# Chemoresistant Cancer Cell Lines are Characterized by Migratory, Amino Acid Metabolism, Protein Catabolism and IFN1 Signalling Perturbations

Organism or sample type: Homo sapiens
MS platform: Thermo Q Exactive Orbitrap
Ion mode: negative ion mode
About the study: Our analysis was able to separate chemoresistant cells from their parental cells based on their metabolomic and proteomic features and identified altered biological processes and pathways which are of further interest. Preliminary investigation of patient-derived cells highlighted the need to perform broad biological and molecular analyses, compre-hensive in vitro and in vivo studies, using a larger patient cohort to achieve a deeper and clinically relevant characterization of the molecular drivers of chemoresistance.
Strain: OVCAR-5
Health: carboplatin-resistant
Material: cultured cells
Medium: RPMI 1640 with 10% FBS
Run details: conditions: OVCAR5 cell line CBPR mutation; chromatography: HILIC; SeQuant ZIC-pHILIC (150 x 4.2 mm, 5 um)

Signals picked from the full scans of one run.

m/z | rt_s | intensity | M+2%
205.7996 | 11 | 2.4e5 | -
205.8670 | 19 | 5.4e5 | -
205.8480 | 23 | 3.5e5 | -
581.5257 | 23 | 2.7e5 | -
296.7974 | 25 | 2.7e5 | -
89.0242 | 29 | 1.5e6 | -
332.6591 | 33 | 4.2e5 | -
89.0242 | 35 | 1.4e6 | -
203.8186 | 35 | 2.4e5 | -
89.0242 | 41 | 1.7e6 | -
89.0242 | 46 | 1.5e6 | -
391.6888 | 47 | 2.4e5 | -
89.0242 | 49 | 1.4e6 | -
481.6573 | 49 | 2.5e5 | -
294.7094 | 52 | 2.7e5 | -
89.0242 | 54 | 1.5e6 | -
205.8161 | 56 | 3.1e5 | -
205.7941 | 56 | 2.6e5 | -
96.9695 | 57 | 6.0e5 | -
205.7997 | 59 | 3.5e5 | -
207.8651 | 59 | 2.7e5 | -
205.8665 | 66 | 6.6e5 | -
235.1698 | 66 | 2.6e5 | -
205.8055 | 69 | 2.5e5 | -
203.8140 | 76 | 3.4e5 | -
205.7999 | 77 | 2.4e5 | -
203.8027 | 77 | 2.4e5 | -
309.1728 | 84 | 2.6e5 | -
205.8674 | 85 | 5.7e5 | -
205.8056 | 88 | 3.5e5 | -
89.0242 | 91 | 1.5e6 | -
203.8186 | 94 | 2.7e5 | -
205.8161 | 95 | 3.1e5 | -
296.7972 | 95 | 2.4e5 | -
315.7309 | 99 | 2.4e5 | -
312.6957 | 100 | 2.5e5 | -
296.7973 | 103 | 2.7e5 | -
481.5954 | 103 | 2.7e5 | -
203.8140 | 104 | 4.0e5 | -
205.8116 | 105 | 5.3e5 | -
185.1051 | 114 | 2.4e5 | -
89.0242 | 118 | 1.4e6 | -
391.6889 | 118 | 2.4e5 | -
369.7271 | 122 | 2.3e5 | -
205.8668 | 123 | 7.0e5 | -
203.8140 | 126 | 3.6e5 | -
96.9695 | 127 | 6.0e5 | -
296.7974 | 128 | 2.7e5 | -
89.0242 | 132 | 1.6e6 | -
205.8161 | 133 | 2.7e5 | -
294.7297 | 136 | 3.7e5 | -
312.6966 | 141 | 2.6e5 | -
205.8161 | 149 | 3.5e5 | -
388.7277 | 152 | 4.7e5 | -
481.6575 | 153 | 2.6e5 | -
205.7992 | 154 | 2.7e5 | -
203.8021 | 154 | 2.5e5 | -
479.6592 | 155 | 3.8e5 | -
96.9695 | 156 | 5.5e5 | -
203.8186 | 161 | 2.8e5 | -
203.8140 | 165 | 4.0e5 | -
205.8673 | 166 | 5.9e5 | -
89.0242 | 169 | 1.4e6 | -
205.7991 | 175 | 2.7e5 | -
203.8020 | 175 | 2.5e5 | -
741.4982 | 178 | 4.1e5 | -
205.7948 | 178 | 2.6e5 | -
793.4994 | 179 | 3.3e5 | -
819.5161 | 180 | 2.0e6 | 26
745.5012 | 180 | 1.5e6 | -
559.5643 | 180 | 7.3e5 | -
287.1425 | 180 | 7.1e5 | -
771.5155 | 180 | 5.7e5 | -
791.4819 | 180 | 4.0e5 | -
666.0593 | 180 | 2.7e5 | -
747.5159 | 181 | 1.6e6 | -
865.5009 | 181 | 4.8e5 | -
332.1736 | 181 | 3.8e5 | -
649.1237 | 181 | 3.1e5 | -
797.5306 | 181 | 2.8e5 | -
238.7561 | 181 | 2.8e5 | -
563.5600 | 182 | 2.3e6 | -
732.4819 | 182 | 5.4e5 | -
812.5433 | 182 | 3.2e5 | -
579.5286 | 182 | 3.2e5 | -
743.4235 | 182 | 3.0e5 | -
784.5128 | 182 | 3.0e5 | -
465.3032 | 182 | 2.9e5 | -
800.5464 | 182 | 2.5e5 | -
565.5582 | 183 | 1.7e6 | -
833.5165 | 183 | 1.0e6 | -
885.5471 | 183 | 9.4e5 | -
654.4902 | 183 | 7.0e5 | -
272.1190 | 183 | 6.2e5 | -
571.1794 | 183 | 4.6e5 | -
551.4307 | 183 | 2.7e5 | -
393.7668 | 183 | 2.6e5 | -
814.5569 | 183 | 2.6e5 | -
561.5618 | 184 | 1.9e6 | -
760.5114 | 184 | 1.9e6 | 21
788.5408 | 184 | 1.8e6 | 16
535.2815 | 184 | 9.9e5 | -
567.5568 | 184 | 8.3e5 | -
883.5326 | 184 | 7.8e5 | -
887.5605 | 184 | 5.3e5 | -
656.4892 | 184 | 4.6e5 | -
392.7596 | 184 | 4.5e5 | -
573.1788 | 184 | 3.3e5 | -
499.3786 | 184 | 3.0e5 | -
901.5455 | 184 | 2.5e5 | -
274.1261 | 185 | 1.2e6 | -
1175.7746 | 185 | 9.1e5 | 48
652.4924 | 185 | 8.2e5 | -
758.4965 | 185 | 8.0e5 | -
915.5974 | 185 | 6.8e5 | -
835.5286 | 185 | 6.3e5 | -
280.1347 | 185 | 5.5e5 | -
859.5323 | 185 | 5.3e5 | -
650.4947 | 185 | 5.3e5 | -
889.5793 | 185 | 4.3e5 | -
772.5182 | 185 | 4.2e5 | -
185.1051 | 185 | 3.1e5 | -
569.5540 | 185 | 2.3e5 | -
655.4195 | 186 | 5.1e5 | -
365.3416 | 186 | 4.6e5 | -
564.3428 | 186 | 4.3e5 | -
583.5241 | 186 | 3.8e5 | -
456.6617 | 186 | 2.6e5 | -
492.5938 | 186 | 1.2e6 | -
791.5384 | 186 | 3.8e5 | -
611.4876 | 186 | 3.1e5 | -
259.1111 | 187 | 1.5e6 | -
490.5954 | 187 | 1.1e6 | -
297.2791 | 187 | 5.8e5 | -
483.6276 | 187 | 5.5e5 | -
656.4258 | 187 | 3.9e5 | -
367.3575 | 187 | 3.2e5 | -
159.8865 | 188 | 1.5e6 | -
943.6496 | 188 | 1.4e6 | -
368.2877 | 188 | 1.2e6 | -
394.6951 | 188 | 1.0e6 | -
376.7294 | 188 | 9.7e5 | -
138.8599 | 188 | 9.2e5 | -
465.6620 | 188 | 6.1e5 | -
552.5973 | 188 | 4.4e5 | -
581.5260 | 188 | 4.4e5 | -
239.0590 | 188 | 4.3e5 | -
337.3101 | 188 | 3.9e5 | -
714.5060 | 188 | 3.8e5 | -
165.0405 | 188 | 3.3e5 | -
337.2047 | 188 | 3.0e5 | -
315.7313 | 188 | 2.8e5 | -
283.8005 | 189 | 2.7e6 | -
305.7627 | 189 | 2.0e6 | -
301.7669 | 189 | 2.0e6 | -
374.7315 | 189 | 1.9e6 | -
287.7970 | 189 | 1.7e6 | -
392.6973 | 189 | 1.3e6 | -
474.2850 | 189 | 1.2e6 | -
203.8682 | 189 | 1.2e6 | -
363.0449 | 189 | 9.8e5 | -
494.5916 | 189 | 9.0e5 | -
372.7331 | 189 | 9.0e5 | -
463.6639 | 189 | 7.5e5 | -
169.0979 | 189 | 3.7e5 | -
485.6257 | 189 | 3.2e5 | -
312.1716 | 190 | 1.8e6 | -
205.8664 | 190 | 1.2e6 | -
307.7608 | 190 | 5.8e5 | -
396.6932 | 190 | 5.3e5 | -
221.7889 | 190 | 4.3e5 | -
309.1726 | 191 | 1.0e6 | -
328.2319 | 191 | 6.2e5 | -
390.6990 | 191 | 5.7e5 | -
281.1240 | 191 | 3.8e5 | -
428.9629 | 192 | 1.8e6 | -
309.2791 | 192 | 7.9e5 | -
339.3261 | 192 | 5.3e5 | -
221.8114 | 192 | 5.0e5 | -
418.3167 | 193 | 2.5e6 | -
283.2211 | 193 | 1.8e6 | -
283.3157 | 193 | 1.4e6 | -
95.9495 | 193 | 4.0e5 | -
283.2891 | 194 | 2.4e6 | -
716.6106 | 194 | 1.9e6 | -
327.1477 | 194 | 1.9e6 | -
388.1552 | 194 | 7.7e5 | -
470.0941 | 194 | 6.9e5 | -
355.2847 | 194 | 6.2e5 | -
790.5258 | 194 | 5.4e5 | -
641.5720 | 195 | 2.2e6 | -
96.9599 | 195 | 1.5e6 | -
95.9520 | 195 | 1.2e6 | -
444.0612 | 195 | 1.1e6 | -
439.2309 | 195 | 8.5e5 | -
764.5097 | 195 | 7.5e5 | -
742.5378 | 195 | 5.5e5 | -
313.7338 | 195 | 4.5e5 | -
595.4239 | 196 | 1.2e6 | -
298.1554 | 196 | 9.1e5 | -
442.0633 | 196 | 8.3e5 | -
403.3044 | 196 | 1.8e6 | -
336.3263 | 196 | 1.5e6 | -
312.2986 | 196 | 1.5e6 | -
419.3203 | 196 | 9.3e5 | -
844.5675 | 196 | 8.6e5 | -
431.3373 | 196 | 7.7e5 | -
283.2122 | 197 | 1.7e6 | -
258.2416 | 197 | 1.2e6 | -
96.9567 | 197 | 7.1e5 | -
723.5947 | 198 | 2.6e6 | -
255.2685 | 198 | 2.5e6 | -
255.1885 | 198 | 2.4e6 | -
659.5458 | 198 | 2.0e6 | -
283.3058 | 198 | 1.9e6 | -
420.2957 | 198 | 1.7e6 | -
472.0917 | 198 | 9.5e5 | -
722.5972 | 198 | 8.4e5 | -
265.1013 | 198 | 8.3e5 | -
585.5089 | 199 | 2.5e6 | -
694.5661 | 199 | 1.4e6 | -
793.5412 | 199 | 1.1e6 | -
286.2726 | 199 | 1.0e6 | -
267.2324 | 199 | 1.0e6 | -
375.3109 | 201 | 2.5e6 | -
315.2899 | 201 | 2.0e6 | -
348.2832 | 201 | 1.2e6 | -
254.2207 | 201 | 7.0e5 | -
129.0555 | 201 | 4.6e5 | -
239.2011 | 202 | 1.2e6 | -
763.5589 | 202 | 7.8e5 | -
335.2226 | 202 | 6.9e5 | -
225.1852 | 203 | 2.0e6 | -
255.2768 | 203 | 1.9e6 | -
371.2987 | 203 | 1.3e6 | -
393.2767 | 203 | 1.1e6 | -
409.2011 | 204 | 1.1e6 | -
373.2947 | 204 | 7.7e5 | -
446.0582 | 204 | 5.4e5 | -
248.0795 | 205 | 1.4e6 | -
299.2585 | 205 | 1.3e6 | -
269.2117 | 205 | 1.0e6 | -
331.2756 | 205 | 9.1e5 | -
389.3260 | 205 | 6.1e5 | -
213.1857 | 205 | 2.1e6 | -
271.2271 | 205 | 2.0e6 | -
318.7232 | 205 | 1.3e6 | -
239.1284 | 205 | 9.6e5 | -
371.2783 | 205 | 8.9e5 | -
574.1229 | 205 | 6.9e5 | -
483.1932 | 206 | 1.5e6 | -
376.2503 | 206 | 1.1e6 | -
199.1335 | 206 | 1.0e6 | -
761.5462 | 206 | 9.4e5 | -
244.1371 | 207 | 1.6e6 | -
197.1543 | 207 | 9.6e5 | -
790.5225 | 207 | 7.9e5 | -
536.1496 | 207 | 7.2e5 | -
241.0713 | 207 | 6.6e5 | -
357.2827 | 208 | 1.4e6 | -
485.1913 | 208 | 1.1e6 | -
221.1543 | 208 | 9.3e5 | -
760.5464 | 208 | 7.2e5 | -
112.9853 | 208 | 6.6e5 | -
236.1052 | 208 | 6.4e5 | -
341.3052 | 209 | 1.4e6 | -
359.3064 | 209 | 1.1e6 | -
597.3036 | 210 | 1.5e6 | -
301.2381 | 210 | 9.2e5 | -
237.1245 | 210 | 6.2e5 | -
221.1812 | 211 | 7.7e5 | -
541.4459 | 212 | 1.3e6 | -
265.1621 | 212 | 8.0e5 | -
288.1271 | 213 | 2.2e6 | -
513.4145 | 213 | 1.8e6 | -
94.9804 | 213 | 9.1e5 | -
365.1378 | 213 | 6.0e5 | -
255.1881 | 214 | 1.6e6 | -
375.2721 | 214 | 9.0e5 | -
227.2129 | 214 | 6.8e5 | -
221.8114 | 214 | 4.3e5 | -
792.5373 | 215 | 2.3e6 | -
377.2322 | 215 | 8.2e5 | -
211.1336 | 215 | 7.0e5 | -
666.5364 | 215 | 6.1e5 | -
139.0067 | 215 | 5.5e5 | -
255.2763 | 215 | 2.0e6 | -
255.1961 | 215 | 1.3e6 | -
269.1391 | 215 | 9.6e5 | -
353.2328 | 215 | 9.1e5 | -
99.0813 | 215 | 8.7e5 | -
183.1168 | 215 | 6.9e5 | -
372.7331 | 215 | 6.4e5 | -
255.2848 | 216 | 1.1e6 | -
283.3246 | 216 | 8.5e5 | -
138.8599 | 216 | 7.7e5 | -
367.0641 | 216 | 6.0e5 | -
355.2480 | 217 | 4.8e5 | -
283.3150 | 218 | 1.4e6 | -
283.2039 | 218 | 1.3e6 | -
283.2213 | 218 | 9.7e5 | -
363.7330 | 218 | 8.2e5 | -
116.9343 | 218 | 8.0e5 | -
411.1990 | 218 | 3.6e5 | -
253.1438 | 219 | 1.2e6 | -
181.1230 | 219 | 1.2e6 | -
713.5744 | 219 | 7.9e5 | -
205.8216 | 219 | 4.7e5 | -
178.8658 | 219 | 3.9e5 | -
393.2273 | 219 | 3.8e5 | -
667.5320 | 220 | 2.1e6 | -
294.7996 | 220 | 5.9e5 | -
463.6638 | 220 | 5.3e5 | -
455.2435 | 220 | 4.0e5 | -
498.2884 | 221 | 1.2e6 | -
205.8668 | 221 | 1.0e6 | -
394.6953 | 221 | 8.2e5 | -
169.1231 | 221 | 8.0e5 | -
221.7889 | 221 | 5.5e5 | -
427.1676 | 221 | 5.3e5 | -
221.1812 | 221 | 4.8e5 | -
598.3062 | 221 | 4.1e5 | -
130.0871 | 222 | 7.5e5 | -
455.1985 | 222 | 6.3e5 | -
169.0979 | 222 | 5.9e5 | -
522.2831 | 222 | 5.1e5 | -
329.1903 | 222 | 5.0e5 | -
429.1652 | 222 | 4.5e5 | -
822.5738 | 222 | 4.3e5 | -
218.8276 | 222 | 4.2e5 | -
419.3207 | 222 | 4.0e5 | -
685.5431 | 224 | 6.2e5 | -
697.5676 | 224 | 4.9e5 | -
499.2916 | 224 | 4.6e5 | -
761.5429 | 224 | 4.5e5 | -
794.5424 | 224 | 3.7e5 | -
200.1414 | 224 | 8.2e5 | -
187.1337 | 224 | 5.5e5 | -
129.0554 | 224 | 3.7e5 | -
376.3133 | 224 | 3.3e5 | -
488.5973 | 225 | 5.4e5 | -
215.1649 | 225 | 5.0e5 | -
309.1724 | 225 | 4.3e5 | -
329.2373 | 225 | 4.0e5 | -
396.6936 | 225 | 3.8e5 | -
204.8377 | 225 | 2.8e5 | -
238.1078 | 226 | 7.9e5 | -
454.6624 | 226 | 3.7e5 | -
561.5617 | 227 | 1.5e6 | -
217.0518 | 227 | 5.7e5 | -
265.1328 | 227 | 5.4e5 | -
155.1074 | 227 | 4.2e5 | -
143.0345 | 227 | 3.4e5 | -
255.1960 | 228 | 1.0e6 | -
778.5585 | 228 | 5.1e5 | -
500.2779 | 228 | 4.4e5 | -
465.6621 | 228 | 3.7e5 | -
437.2349 | 229 | 8.9e5 | -
283.3149 | 229 | 7.1e5 | -
283.2214 | 229 | 6.3e5 | -
581.5262 | 229 | 4.4e5 | -
691.3983 | 230 | 2.3e6 | -
663.3665 | 230 | 8.9e5 | -
521.9199 | 230 | 7.8e5 | -
519.9212 | 230 | 7.5e5 | -
478.6236 | 230 | 6.8e5 | -
433.1405 | 230 | 4.4e5 | -
183.1302 | 230 | 4.1e5 | -
173.0453 | 230 | 3.5e5 | -
563.5596 | 231 | 1.7e6 | -
413.0233 | 231 | 1.6e6 | -
300.7579 | 231 | 6.5e5 | -
202.0901 | 231 | 5.7e5 | -
567.5565 | 231 | 5.1e5 | -
280.7946 | 231 | 4.1e5 | -
299.2585 | 231 | 3.9e5 | -
462.2981 | 231 | 3.4e5 | -
667.1875 | 231 | 2.8e5 | -
434.9841 | 232 | 7.2e5 | -
584.3552 | 232 | 4.5e5 | -
271.2271 | 232 | 3.9e5 | -
729.1096 | 233 | 9.3e5 | -
227.2130 | 233 | 3.9e5 | -
171.1023 | 233 | 2.5e5 | -
436.2795 | 234 | 5.2e5 | -
206.8357 | 234 | 4.6e5 | -
214.7974 | 234 | 4.4e5 | -
316.2934 | 234 | 3.7e5 | -
415.0213 | 234 | 5.7e5 | -
213.1856 | 234 | 3.5e5 | -
248.0788 | 234 | 3.3e5 | -
476.6258 | 235 | 2.1e6 | -
515.3271 | 235 | 1.5e6 | -
490.5953 | 235 | 1.1e6 | -
456.6620 | 235 | 3.8e5 | -
141.0918 | 235 | 3.0e5 | -
652.4923 | 236 | 7.9e5 | -
654.4906 | 236 | 7.1e5 | -
496.5892 | 236 | 4.9e5 | -
583.3433 | 236 | 4.1e5 | -
